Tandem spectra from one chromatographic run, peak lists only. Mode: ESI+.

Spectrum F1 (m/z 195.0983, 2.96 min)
tall (over 30%): [108.0683; 115.9385; 116.9328; 120.9489; 130.9827; 138.9473; 145.0684; 156.9654; 174.9704; 186.9313]

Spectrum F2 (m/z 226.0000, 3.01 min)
tall (over 30%): [116.9819; 122.9464; 137.0328; 138.9632; 148.9514; 153.9726; 156.9761; 162.9434; 167.9558; 200.9769]

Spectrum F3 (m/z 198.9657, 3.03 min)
tall (over 30%): [96.9395; 116.9782; 122.9562; 137.9219; 138.9498; 140.9548; 156.9620; 170.9612; 174.9721; 176.9773]

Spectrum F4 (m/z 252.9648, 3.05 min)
tall (over 30%): [136.1093; 173.9117; 174.9868; 185.1669; 198.9295; 216.9408; 234.9467]
medium (5 to 30%): [103.9741; 139.9698; 217.9392]

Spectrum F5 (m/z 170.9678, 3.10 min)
tall (over 30%): [97.9589; 116.9300; 140.9508]
medium (5 to 30%): [113.9394; 116.9908; 121.0073; 134.9366]

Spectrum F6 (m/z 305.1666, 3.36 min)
tall (over 30%): [164.9193; 169.9214; 194.0926; 203.1066; 246.1268; 247.9474; 250.0799; 263.1475; 279.1289; 283.8841]

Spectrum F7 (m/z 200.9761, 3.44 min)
tall (over 30%): [120.9548; 126.9551; 128.0473; 138.9521; 140.9629; 141.9713; 156.9727; 175.0263; 175.9887; 194.9117]

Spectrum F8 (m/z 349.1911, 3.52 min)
tall (over 30%): [186.9259; 249.9448; 250.0833; 252.9145; 283.9883; 290.9192; 293.9005; 300.8885; 306.8802; 335.1879]

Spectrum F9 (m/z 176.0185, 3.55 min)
tall (over 30%): [94.8985; 105.0748; 115.9664; 116.9802; 133.0867; 138.9482; 139.9674; 142.9833; 156.9629; 156.9975]

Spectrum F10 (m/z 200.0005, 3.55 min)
tall (over 30%): [120.9495; 122.9462; 138.9492; 138.9627; 140.9504; 140.9633; 156.9639; 174.9723; 175.9705; 176.9780]

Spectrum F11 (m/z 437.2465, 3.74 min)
tall (over 30%): [201.1061; 218.1209; 298.8408; 307.8987; 313.7374; 344.8577; 380.6849; 401.2014; 424.1193; 431.8435]

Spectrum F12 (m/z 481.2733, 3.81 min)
tall (over 30%): [209.1158; 248.8888; 286.9038; 301.1407; 301.1752; 351.8754; 401.9280; 427.1381; 445.7689; 452.7548]

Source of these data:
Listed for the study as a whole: Acropora, Porites
Instrument: maXis
Setting: Flint island
Extract: 70% methanol
Method: maXis qTOF positive mode
Material: coral or algae tissue disc
Transect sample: C
Dataset: Southern Line Islands Coral Interactions metabolome
